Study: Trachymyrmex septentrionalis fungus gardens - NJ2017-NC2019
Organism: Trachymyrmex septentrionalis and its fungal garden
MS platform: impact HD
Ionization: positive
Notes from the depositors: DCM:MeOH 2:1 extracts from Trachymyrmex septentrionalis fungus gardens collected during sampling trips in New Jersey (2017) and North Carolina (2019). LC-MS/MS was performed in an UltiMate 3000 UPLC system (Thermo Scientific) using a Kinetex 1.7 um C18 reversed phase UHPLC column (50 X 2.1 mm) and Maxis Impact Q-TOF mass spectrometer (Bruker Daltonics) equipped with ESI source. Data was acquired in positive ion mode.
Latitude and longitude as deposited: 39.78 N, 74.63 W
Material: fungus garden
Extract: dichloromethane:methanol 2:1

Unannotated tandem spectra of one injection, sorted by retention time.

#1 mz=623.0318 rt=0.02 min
[623.0323,100]
[540.0040,82]
[477.9850,31]
[558.0156,28]
[393.9645,18]
[475.9900,17]
[455.9841,14]
[415.9673,12]
[413.9706,11]
[541.0070,10]

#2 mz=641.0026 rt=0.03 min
[602.0230,100]
[640.9990,20]

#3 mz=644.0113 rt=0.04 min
[644.0107,100]
[602.0226,34]
[582.0132,4]
[477.9959,4]
[517.9987,4]
[603.0277,4]

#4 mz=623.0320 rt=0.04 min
[623.0321,100]
[540.0042,90]
[477.9860,31]
[558.0156,30]
[393.9636,21]
[475.9897,17]
[455.9831,16]
[413.9716,12]
[415.9670,11]
[331.9446,10]

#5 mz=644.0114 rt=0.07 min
[644.0094,100]
[602.0170,25]
[582.0200,5]
[538.0132,4]
[562.0073,4]

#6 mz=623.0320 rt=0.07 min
[623.0317,100]
[540.0040,82]
[477.9855,29]
[558.0153,27]
[475.9906,16]
[393.9631,16]
[455.9821,15]
[415.9664,11]
[413.9703,10]
[331.9443,8]

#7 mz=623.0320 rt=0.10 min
[623.0322,100]
[540.0042,85]
[477.9855,31]
[558.0151,28]
[475.9905,17]
[393.9642,17]
[455.9814,15]
[415.9666,12]
[413.9718,11]
[331.9442,10]

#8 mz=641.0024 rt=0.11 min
[602.0226,100]
[582.0335,14]
[640.9941,12]
[622.0485,11]

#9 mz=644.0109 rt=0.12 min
[644.0108,100]
[602.0254,25]
[637.9767,4]

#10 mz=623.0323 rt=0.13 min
[623.0317,100]
[540.0043,85]
[477.9853,29]
[558.0167,25]
[393.9633,17]
[475.9887,17]
[455.9822,15]
[413.9707,11]
[415.9669,11]
[541.0074,8]

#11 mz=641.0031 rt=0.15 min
[602.0259,100]
[603.0190,25]

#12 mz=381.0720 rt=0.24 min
[203.0355,100]
[205.0510,24]
[381.0714,21]
[343.0811,14]
[227.0284,13]
[209.0136,13]
[191.0026,12]
[138.0287,11]
[126.0323,7]
[379.1099,7]

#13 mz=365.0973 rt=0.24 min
[365.0967,100]
[203.0345,38]
[327.1021,5]
[204.0372,3]
[142.9956,3]
[157.0125,2]
[185.0204,2]
[329.1051,2]
[84.9980,2]
[231.0147,1]

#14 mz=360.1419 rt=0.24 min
[84.9976,100]
[145.0265,75]
[127.0138,64]
[96.9992,37]
[109.0009,25]
[163.0391,21]
[115.0133,9]
[99.0157,8]
[69.0000,7]
[87.0129,7]

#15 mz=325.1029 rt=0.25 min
[84.9977,100]
[175.0376,69]
[127.0141,45]
[145.0261,37]
[96.9997,25]
[109.0009,20]
[99.0155,8]
[163.0384,6]
[115.0121,6]
[192.0673,5]

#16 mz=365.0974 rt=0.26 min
[365.0972,100]
[203.0349,33]
[327.1023,2]
[266.9990,2]
[185.0206,2]
[265.0643,2]
[204.0387,2]
[211.0480,2]
[138.0304,2]
[118.0580,2]

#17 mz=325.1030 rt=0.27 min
[84.9980,100]
[127.0141,40]
[145.0266,30]
[109.0012,23]
[175.0381,22]
[96.9999,22]
[115.0120,13]
[192.0695,10]
[69.0005,7]
[87.0135,6]

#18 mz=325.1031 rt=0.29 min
[84.9977,100]
[127.0146,54]
[145.0264,37]
[96.9994,33]
[109.0016,26]
[175.0378,23]
[192.0694,15]
[69.0004,15]
[81.0017,10]
[115.0127,9]

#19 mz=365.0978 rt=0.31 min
[365.0959,100]
[203.0360,41]
[363.1158,10]
[140.0449,6]
[204.0418,6]
[158.0241,5]

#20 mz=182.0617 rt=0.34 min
[91.0245,100]
[119.0231,56]
[136.0515,49]
[95.0199,45]
[123.0186,37]
[107.0216,15]
[118.0387,9]
[92.0280,8]
[147.0210,6]
[96.0229,5]

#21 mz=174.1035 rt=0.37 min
[87.0133,100]
[174.1039,83]
[71.0278,54]
[86.0302,33]
[88.0548,10]
[70.0324,10]
[111.0283,9]
[84.9283,6]
[88.0179,6]
[91.0273,5]

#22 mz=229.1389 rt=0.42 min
[142.0626,100]
[229.1396,74]
[70.0327,23]
[114.0280,15]
[96.0517,10]
[143.0657,9]
[124.0508,7]
[170.0586,5]
[126.0662,4]
[98.9771,3]

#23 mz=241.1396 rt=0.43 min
[241.1399,100]
[196.0787,11]
[84.0502,6]
[128.0812,5]
[168.0814,4]
[152.0861,2]
[110.0335,2]
[152.0132,1]

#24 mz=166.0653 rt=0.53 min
[120.0548,100]
[103.0260,89]
[93.0405,11]
[91.0241,7]
[121.0578,7]
[104.0293,6]
[77.0071,5]
[79.0219,4]
[107.0195,4]
[105.0164,3]

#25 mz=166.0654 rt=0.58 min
[120.0550,100]
[103.0260,93]
[91.0243,11]
[104.0288,10]
[93.0404,10]
[121.0588,10]
[79.0223,5]
[77.0071,3]
[107.0217,3]
[119.0463,3]

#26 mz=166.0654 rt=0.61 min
[120.0549,100]
[103.0260,86]
[84.9299,23]
[121.0588,11]
[104.0302,8]
[105.0165,6]
[91.0245,5]
[102.0192,5]
[93.0394,5]
[79.0233,4]

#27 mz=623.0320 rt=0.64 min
[623.0317,100]
[540.0045,87]
[477.9858,32]
[558.0157,28]
[475.9900,20]
[393.9642,20]
[455.9842,18]
[415.9664,12]
[413.9719,12]
[331.9445,11]

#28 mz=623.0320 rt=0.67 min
[623.0320,100]
[540.0046,85]
[477.9851,35]
[558.0164,29]
[393.9644,21]
[475.9908,18]
[455.9829,18]
[413.9706,12]
[415.9664,12]
[331.9445,12]

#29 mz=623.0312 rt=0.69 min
[623.0318,100]
[540.0042,88]
[477.9847,34]
[558.0141,28]
[393.9637,22]
[455.9828,21]
[475.9890,20]
[331.9441,13]
[413.9698,13]
[415.9671,12]

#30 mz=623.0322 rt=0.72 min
[623.0311,100]
[540.0040,88]
[477.9858,33]
[558.0144,32]
[393.9639,21]
[475.9893,20]
[455.9836,17]
[413.9705,13]
[415.9650,12]
[331.9449,11]

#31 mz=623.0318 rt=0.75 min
[623.0321,100]
[540.0042,90]
[477.9855,34]
[558.0156,28]
[475.9904,21]
[393.9636,21]
[455.9822,18]
[413.9713,12]
[415.9659,12]
[331.9448,10]

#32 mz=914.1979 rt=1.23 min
[293.1605,100]
[644.0068,22]
[294.1651,19]
[294.1195,3]

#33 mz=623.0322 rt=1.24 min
[623.0317,100]
[540.0042,87]
[477.9853,34]
[558.0153,30]
[475.9900,18]
[455.9829,18]
[393.9634,17]
[413.9707,13]
[415.9665,11]
[331.9444,10]

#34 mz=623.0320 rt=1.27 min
[623.0320,100]
[540.0043,94]
[477.9853,37]
[558.0143,30]
[475.9896,24]
[393.9639,20]
[455.9836,18]
[413.9715,14]
[415.9668,13]
[331.9451,11]

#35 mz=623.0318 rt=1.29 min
[623.0318,100]
[540.0044,90]
[477.9855,35]
[558.0150,29]
[475.9899,22]
[393.9635,19]
[455.9830,18]
[415.9662,13]
[413.9716,12]
[331.9451,12]

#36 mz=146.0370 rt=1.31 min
[146.0369,100]
[118.0385,15]
[91.0241,14]
[117.0306,7]
[104.0220,5]
[128.0234,5]
[77.0066,3]

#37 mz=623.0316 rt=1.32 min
[623.0312,100]
[540.0041,87]
[477.9863,32]
[558.0153,30]
[393.9643,18]
[475.9902,17]
[455.9831,16]
[413.9707,12]
[415.9667,10]
[541.0051,10]

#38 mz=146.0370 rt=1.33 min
[146.0370,100]
[117.0314,16]
[118.0380,13]
[91.0234,8]
[104.0214,6]
[128.0239,4]

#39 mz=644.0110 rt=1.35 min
[644.0110,100]
[602.0226,16]
[562.0046,4]

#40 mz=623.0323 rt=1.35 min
[623.0325,100]
[540.0043,86]
[477.9855,33]
[558.0149,30]
[393.9648,21]
[475.9897,20]
[455.9830,16]
[415.9655,12]
[413.9707,12]
[331.9455,9]

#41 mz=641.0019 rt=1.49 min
[602.0209,100]
[622.0281,18]
[338.9923,15]

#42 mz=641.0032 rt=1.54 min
[602.0209,100]
[603.0264,16]
[641.0008,16]

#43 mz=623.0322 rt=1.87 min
[623.0311,100]
[540.0038,85]
[477.9862,32]
[558.0156,29]
[475.9898,19]
[455.9822,18]
[393.9637,17]
[413.9712,12]
[415.9671,11]
[541.0075,9]

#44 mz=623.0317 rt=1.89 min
[623.0324,100]
[540.0045,92]
[477.9857,39]
[558.0153,30]
[393.9642,23]
[455.9840,19]
[475.9898,19]
[415.9670,14]
[413.9703,13]
[541.0079,11]

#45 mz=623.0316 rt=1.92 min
[623.0312,100]
[540.0040,84]
[477.9855,32]
[558.0149,27]
[475.9907,18]
[393.9638,17]
[455.9833,16]
[415.9664,11]
[413.9712,10]
[541.0047,10]

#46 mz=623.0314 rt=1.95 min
[623.0323,100]
[540.0039,82]
[477.9851,32]
[558.0152,26]
[475.9890,18]
[393.9637,17]
[455.9824,16]
[413.9719,11]
[541.0082,10]
[331.9446,9]

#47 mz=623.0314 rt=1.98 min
[623.0322,100]
[540.0043,85]
[477.9850,33]
[558.0154,27]
[393.9632,19]
[475.9901,19]
[455.9826,16]
[415.9675,12]
[413.9711,12]
[331.9452,10]

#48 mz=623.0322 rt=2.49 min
[623.0316,100]
[540.0039,95]
[477.9851,36]
[558.0149,29]
[393.9643,22]
[475.9894,20]
[455.9819,19]
[413.9707,17]
[415.9685,12]
[331.9443,11]

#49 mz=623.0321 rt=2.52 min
[623.0314,100]
[540.0038,91]
[477.9860,34]
[558.0153,29]
[393.9644,22]
[475.9899,19]
[455.9831,18]
[413.9709,14]
[415.9658,13]
[331.9445,13]

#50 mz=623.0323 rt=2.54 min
[623.0318,100]
[540.0039,89]
[477.9853,37]
[558.0147,33]
[475.9893,21]
[393.9634,20]
[455.9828,19]
[415.9670,14]
[331.9455,13]
[413.9709,13]

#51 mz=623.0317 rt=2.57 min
[623.0322,100]
[540.0041,99]
[477.9851,41]
[558.0150,31]
[393.9630,22]
[455.9821,21]
[475.9888,19]
[413.9699,16]
[415.9674,13]
[541.0073,12]

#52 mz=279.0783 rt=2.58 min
[124.0615,100]
[204.0257,77]
[108.0172,64]
[155.9893,48]
[186.0140,39]
[92.0197,25]
[213.0977,22]
[279.0782,15]
[122.0457,11]
[125.0639,10]

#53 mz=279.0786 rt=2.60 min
[124.0612,100]
[108.0168,57]
[204.0260,48]
[155.9890,43]
[92.0196,23]
[186.0143,23]
[213.0966,22]
[279.0807,10]
[122.0458,10]
[125.0641,6]

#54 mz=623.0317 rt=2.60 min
[623.0311,100]
[540.0041,83]
[477.9855,32]
[558.0150,28]
[393.9638,20]
[475.9902,17]
[455.9830,14]
[415.9668,12]
[413.9709,11]
[331.9431,9]

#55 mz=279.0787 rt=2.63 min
[124.0614,100]
[108.0171,72]
[204.0260,57]
[155.9896,44]
[186.0141,27]
[92.0198,26]
[213.0968,20]
[279.0782,12]
[122.0452,8]
[125.0648,5]

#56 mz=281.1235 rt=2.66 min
[124.0614,100]
[108.0166,71]
[204.0270,65]
[120.0544,47]
[155.9887,43]
[281.1241,28]
[92.0205,27]
[186.0143,25]
[213.0969,24]
[122.0456,15]

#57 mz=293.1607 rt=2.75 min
[293.1600,100]
[275.1512,16]
[203.0146,9]
[207.0077,6]
[145.0788,5]
[152.9952,4]
[219.0456,4]
[129.0430,4]
[276.1558,4]

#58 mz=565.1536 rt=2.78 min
[379.0752,100]
[409.0870,52]
[391.0742,48]
[325.0610,46]
[427.0958,42]
[349.0610,37]
[337.0633,36]
[295.0483,28]
[355.0712,28]
[307.0498,24]

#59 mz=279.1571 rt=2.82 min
[120.0548,100]
[263.0028,13]
[103.0257,11]
[131.0624,9]
[121.0590,7]
[166.0667,5]
[135.0563,5]
[133.0430,4]
[167.0463,4]

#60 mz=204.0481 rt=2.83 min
[162.0330,100]
[144.0213,39]
[116.0233,18]
[163.0357,11]
[105.0414,7]
[128.0325,5]
[107.0572,5]
[91.0264,4]

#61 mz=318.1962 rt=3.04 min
[318.1959,100]
[300.1838,24]
[252.1819,7]
[301.1867,6]
[270.1948,4]
[198.1095,3]
[159.0928,2]
[287.1764,1]
[272.1510,1]
[183.0678,1]

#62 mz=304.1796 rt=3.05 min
[286.1676,100]
[304.1801,19]
[287.1743,18]
[185.0990,5]
[184.0933,5]
[107.0573,4]
[131.0616,4]
[143.0600,4]
[109.0728,4]
[171.0973,3]

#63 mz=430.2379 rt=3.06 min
[216.1069,100]
[159.0439,36]
[123.0912,15]
[217.1108,13]
[115.0119,11]
[430.2376,8]
[242.1264,7]
[99.0160,7]
[102.0636,7]
[81.0384,5]

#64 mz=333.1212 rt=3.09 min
[207.0820,100]
[333.1216,40]
[208.0859,14]
[298.1665,14]
[225.1111,12]
[227.0929,10]
[269.1370,10]
[117.0436,10]
[173.0742,10]
[119.0582,7]

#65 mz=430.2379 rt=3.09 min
[216.1058,100]
[159.0443,29]
[217.1105,18]
[99.0147,15]
[430.2415,15]
[123.0922,12]
[259.0724,11]
[428.2238,11]
[115.0130,10]
[102.0619,10]

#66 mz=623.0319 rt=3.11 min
[623.0314,100]
[540.0039,97]
[477.9854,35]
[558.0155,34]
[393.9647,23]
[475.9902,23]
[455.9835,19]
[413.9714,14]
[415.9671,14]
[541.0048,12]

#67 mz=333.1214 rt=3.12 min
[207.0818,100]
[333.1241,42]
[189.0711,12]
[145.0771,10]
[208.0818,9]
[315.1131,9]
[107.0597,8]
[269.1025,7]
[159.0970,7]
[105.0409,7]

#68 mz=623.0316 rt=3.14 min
[623.0314,100]
[540.0039,87]
[477.9858,34]
[558.0151,29]
[475.9911,20]
[393.9637,19]
[455.9828,17]
[413.9714,14]
[415.9664,13]
[541.0069,10]

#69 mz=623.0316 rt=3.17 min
[623.0321,100]
[540.0038,90]
[477.9849,37]
[558.0150,30]
[393.9641,21]
[475.9903,20]
[455.9821,16]
[415.9670,14]
[413.9710,12]
[331.9447,11]

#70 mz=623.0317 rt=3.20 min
[623.0317,100]
[540.0044,96]
[477.9857,34]
[558.0151,29]
[393.9650,23]
[475.9910,22]
[455.9828,20]
[413.9702,15]
[415.9661,13]
[331.9448,12]

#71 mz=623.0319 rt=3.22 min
[623.0317,100]
[540.0042,89]
[477.9853,34]
[558.0153,28]
[475.9898,22]
[393.9653,20]
[455.9823,17]
[413.9707,13]
[415.9657,12]
[331.9438,10]

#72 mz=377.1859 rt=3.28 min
[377.1863,100]
[375.1700,10]
[123.0930,7]
[121.0746,7]
[135.0916,7]
[245.2102,7]
[149.1105,7]
[95.0563,6]
[297.1414,6]
[305.2347,5]

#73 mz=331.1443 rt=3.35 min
[187.0560,100]
[314.1669,24]
[225.1114,21]
[267.1250,19]
[159.0596,18]
[331.1459,17]
[183.0615,14]
[251.1279,11]
[155.0643,11]
[145.0766,9]

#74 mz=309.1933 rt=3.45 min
[309.1934,100]
[169.0810,14]
[291.1796,10]
[143.0595,9]
[135.0560,9]
[233.0972,9]
[307.1442,8]
[81.0378,8]
[105.0414,8]
[95.0548,7]

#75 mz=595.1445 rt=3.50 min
[147.0209,100]
[287.0420,34]
[148.0245,13]
[291.0738,7]
[119.0229,5]
[288.0473,5]
[165.0341,3]
[593.3136,2]

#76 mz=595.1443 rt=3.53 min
[147.0208,100]
[287.0425,52]
[288.0468,14]
[148.0246,8]
[593.3257,7]
[119.0235,4]
[127.0144,3]
[575.2762,2]
[289.0508,2]
[165.0330,2]

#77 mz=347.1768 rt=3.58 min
[201.0732,100]
[159.0589,32]
[227.0912,27]
[161.0383,26]
[329.1652,23]
[213.0741,15]
[202.0766,13]
[145.0783,11]
[171.0593,10]
[187.0935,9]

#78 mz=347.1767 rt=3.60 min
[201.0730,100]
[227.0896,46]
[159.0579,39]
[161.0386,34]
[329.1631,29]
[213.0743,26]
[202.0757,25]
[169.0813,22]
[185.0764,16]
[161.0737,16]

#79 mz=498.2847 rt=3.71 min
[125.9969,100]
[355.2535,37]
[337.2434,34]
[480.2753,16]
[319.2305,11]
[338.2441,10]
[159.0941,9]
[356.2557,9]
[462.2637,8]
[127.9926,7]

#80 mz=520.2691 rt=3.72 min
[147.9811,100]
[520.2668,28]
[517.3131,14]
[518.2530,9]
[518.3169,8]
[159.0948,8]
[173.1155,6]
[393.2313,6]
[205.1411,6]
[502.2536,5]

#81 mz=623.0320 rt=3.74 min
[623.0319,100]
[540.0039,87]
[477.9853,33]
[558.0151,27]
[393.9638,20]
[475.9899,20]
[455.9822,18]
[413.9706,13]
[415.9673,12]
[331.9447,10]

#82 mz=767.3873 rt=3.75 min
[441.2584,100]
[267.1608,66]
[285.1732,57]
[442.2607,34]
[459.2697,34]
[447.2325,22]
[593.2969,20]
[133.0766,19]
[286.1765,19]
[268.1661,13]

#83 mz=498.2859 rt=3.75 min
[125.9973,100]
[331.0679,17]
[483.3059,14]
[173.1126,12]
[496.2790,10]
[353.2419,9]
[161.1119,8]
[159.0923,8]
[316.0458,8]
[355.2549,8]

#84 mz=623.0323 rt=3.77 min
[623.0320,100]
[540.0039,89]
[477.9859,35]
[558.0147,30]
[393.9635,21]
[475.9901,20]
[455.9833,17]
[413.9713,13]
[415.9667,13]
[331.9445,10]

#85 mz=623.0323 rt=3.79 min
[623.0322,100]
[540.0045,87]
[477.9859,37]
[558.0162,27]
[393.9634,22]
[455.9830,20]
[475.9902,19]
[415.9657,14]
[413.9718,12]
[331.9449,11]

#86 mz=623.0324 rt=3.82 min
[623.0311,100]
[540.0031,88]
[477.9855,37]
[558.0153,28]
[475.9895,21]
[393.9646,19]
[455.9828,17]
[413.9696,14]
[415.9666,12]
[541.0070,12]

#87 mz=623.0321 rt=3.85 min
[623.0318,100]
[540.0044,87]
[477.9861,35]
[558.0158,29]
[393.9636,22]
[475.9904,20]
[455.9831,18]
[413.9699,14]
[415.9664,14]
[331.9440,11]

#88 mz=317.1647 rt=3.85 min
[189.0717,100]
[171.0603,31]
[317.1648,15]
[201.0740,13]
[157.0427,12]
[215.0907,11]
[145.0412,11]
[190.0748,10]
[227.1279,9]
[209.1162,9]

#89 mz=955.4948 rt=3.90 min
[453.3321,100]
[471.3421,34]
[454.3365,31]
[435.3204,26]
[472.3472,11]
[436.3239,8]
[455.3405,7]
[953.4380,7]
[629.3675,5]
[611.3594,4]

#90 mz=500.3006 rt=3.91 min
[464.2797,100]
[125.9970,79]
[201.1462,52]
[339.2588,44]
[465.2852,41]
[483.3026,38]
[208.0473,38]
[175.1283,34]
[133.0775,34]
[187.1297,30]

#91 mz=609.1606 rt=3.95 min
[301.0590,100]
[147.0210,59]
[302.0628,16]
[148.0245,6]
[119.0234,6]
[165.0344,3]
[303.0668,3]

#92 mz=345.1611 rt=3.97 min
[217.0690,100]
[243.0868,24]
[177.0355,18]
[229.0699,16]
[345.1600,15]
[157.0794,15]
[253.1450,12]
[218.0735,11]
[155.0634,9]
[143.0613,8]

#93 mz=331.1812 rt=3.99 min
[203.0890,100]
[159.0592,26]
[331.1804,22]
[215.0898,16]
[171.0600,16]
[145.0416,15]
[313.1691,14]
[204.0925,14]
[229.1068,9]
[267.1611,9]

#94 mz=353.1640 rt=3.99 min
[353.1628,100]
[147.0932,11]
[105.0418,10]
[145.0802,10]
[351.2053,8]
[337.1689,8]
[287.1895,8]
[159.0950,7]
[201.1484,7]
[121.0751,7]

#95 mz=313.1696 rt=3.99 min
[159.0588,100]
[313.1688,32]
[185.0771,17]
[252.1366,14]
[160.0630,10]
[131.0604,8]
[211.0953,8]
[145.0423,7]
[157.0802,6]
[195.0975,6]

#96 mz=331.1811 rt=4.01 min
[203.0889,100]
[331.1803,22]
[171.0603,16]
[215.0902,15]
[145.0422,14]
[159.0590,12]
[204.0930,10]
[188.0639,9]
[157.0434,9]
[229.1065,8]

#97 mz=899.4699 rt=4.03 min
[253.1806,100]
[129.0295,52]
[271.1930,48]
[427.2802,44]
[254.1841,37]
[445.2881,34]
[239.0773,33]
[147.0433,31]
[753.4086,20]
[607.3463,19]

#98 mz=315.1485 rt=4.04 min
[187.0562,100]
[213.0742,21]
[199.0577,13]
[188.0591,12]
[157.0435,9]
[171.0610,7]
[315.1481,5]
[159.0583,5]
[227.1265,4]
[145.0424,4]

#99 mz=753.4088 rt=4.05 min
[253.1811,100]
[271.1934,51]
[129.0293,30]
[427.2793,27]
[753.4061,16]
[445.2908,15]
[254.1829,15]
[147.0460,14]
[272.1953,11]
[147.0210,10]

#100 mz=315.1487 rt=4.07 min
[187.0564,100]
[213.0742,25]
[199.0570,17]
[188.0599,12]
[157.0429,8]
[171.0600,8]
[315.1503,6]
[159.0588,5]
[173.0395,4]
[145.0423,4]

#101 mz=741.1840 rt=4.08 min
[147.0213,100]
[287.0432,26]
[148.0245,11]
[119.0238,5]
[288.0467,4]
[165.0331,4]

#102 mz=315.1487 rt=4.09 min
[187.0564,100]
[213.0743,27]
[199.0581,15]
[300.0513,14]
[188.0600,14]
[315.1506,12]
[157.0419,8]
[171.0604,8]
[269.1415,7]
[145.0413,6]

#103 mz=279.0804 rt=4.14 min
[201.0286,100]
[219.0408,78]
[279.0802,65]
[173.0322,16]
[202.0339,13]
[220.0462,8]
[171.0142,6]
[77.0057,4]
[192.0652,3]

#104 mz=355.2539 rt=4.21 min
[355.2551,100]
[337.2413,31]
[161.1108,28]
[159.0949,20]
[147.0934,19]
[175.1283,18]
[133.0753,16]
[319.2290,15]
[95.0562,14]
[145.0771,14]

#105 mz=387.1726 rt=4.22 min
[151.0525,100]
[152.0566,16]
[177.0710,14]
[319.1234,7]
[203.0891,5]
[288.1054,5]
[289.1163,4]
[146.0507,3]
[162.0462,3]
[145.0430,3]

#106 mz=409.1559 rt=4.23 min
[409.1577,100]
[118.0608,17]
[121.0762,8]
[407.2378,8]
[133.0776,6]
[107.0558,6]
[131.0645,6]
[377.3007,6]
[109.0740,5]
[173.1118,5]

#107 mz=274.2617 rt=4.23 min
[274.2607,100]
[256.2491,19]
[106.0585,9]
[88.0454,6]
[102.0626,6]
[230.2309,3]
[257.2532,3]
[70.0314,2]
[107.0592,1]
[212.2222,1]

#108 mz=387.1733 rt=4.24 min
[151.0531,100]
[177.0715,16]
[152.0568,10]
[108.0271,7]
[107.0227,6]
[105.0412,4]
[149.0365,4]
[305.1075,4]
[320.1319,4]
[309.1341,3]

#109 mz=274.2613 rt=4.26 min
[274.2612,100]
[256.2496,24]
[88.0455,11]
[106.0580,9]
[70.0323,5]
[257.2540,4]
[102.0637,4]
[230.2313,3]
[212.2212,2]
[93.0394,1]

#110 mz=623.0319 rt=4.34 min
[623.0327,100]
[540.0037,97]
[477.9860,37]
[558.0156,33]
[393.9635,23]
[475.9900,22]
[455.9825,20]
[415.9663,15]
[413.9700,14]
[331.9447,13]

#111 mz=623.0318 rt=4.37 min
[623.0314,100]
[540.0046,91]
[477.9856,36]
[558.0154,27]
[393.9629,20]
[475.9882,20]
[455.9836,17]
[413.9708,13]
[415.9673,12]
[331.9444,12]

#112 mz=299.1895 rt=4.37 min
[145.0783,100]
[299.1888,34]
[146.0816,11]
[131.0599,11]
[197.1135,10]
[284.1642,9]
[169.0808,8]
[147.0938,6]
[171.0968,5]
[211.1312,4]

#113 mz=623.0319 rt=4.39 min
[623.0319,100]
[540.0040,87]
[477.9852,32]
[558.0155,28]
[393.9632,20]
[475.9899,19]
[455.9830,18]
[413.9708,13]
[415.9655,12]
[331.9449,10]

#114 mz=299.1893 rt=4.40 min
[145.0781,100]
[299.1889,39]
[131.0613,11]
[146.0823,10]
[197.1143,9]
[284.1653,8]
[169.0804,7]
[130.0523,5]
[211.1313,5]
[147.0932,4]

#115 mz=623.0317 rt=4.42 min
[623.0315,100]
[540.0038,89]
[477.9855,35]
[558.0149,28]
[393.9638,23]
[475.9903,20]
[455.9837,19]
[413.9707,16]
[331.9442,12]
[415.9675,12]

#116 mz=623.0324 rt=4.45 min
[623.0320,100]
[540.0041,94]
[477.9861,36]
[558.0161,29]
[475.9914,22]
[393.9631,22]
[455.9826,19]
[415.9674,15]
[413.9713,14]
[331.9436,12]

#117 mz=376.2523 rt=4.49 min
[376.2541,100]
[302.1768,31]
[292.1902,29]
[293.1739,17]
[209.1126,13]
[218.1136,13]
[208.1238,10]
[130.9759,8]
[126.0283,7]
[275.1607,6]

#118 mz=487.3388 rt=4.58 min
[487.3381,100]
[485.3233,22]
[189.1451,17]
[441.3307,16]
[217.1425,12]
[439.3168,10]
[205.1405,10]
[175.1289,10]
[233.1379,10]
[187.1291,10]
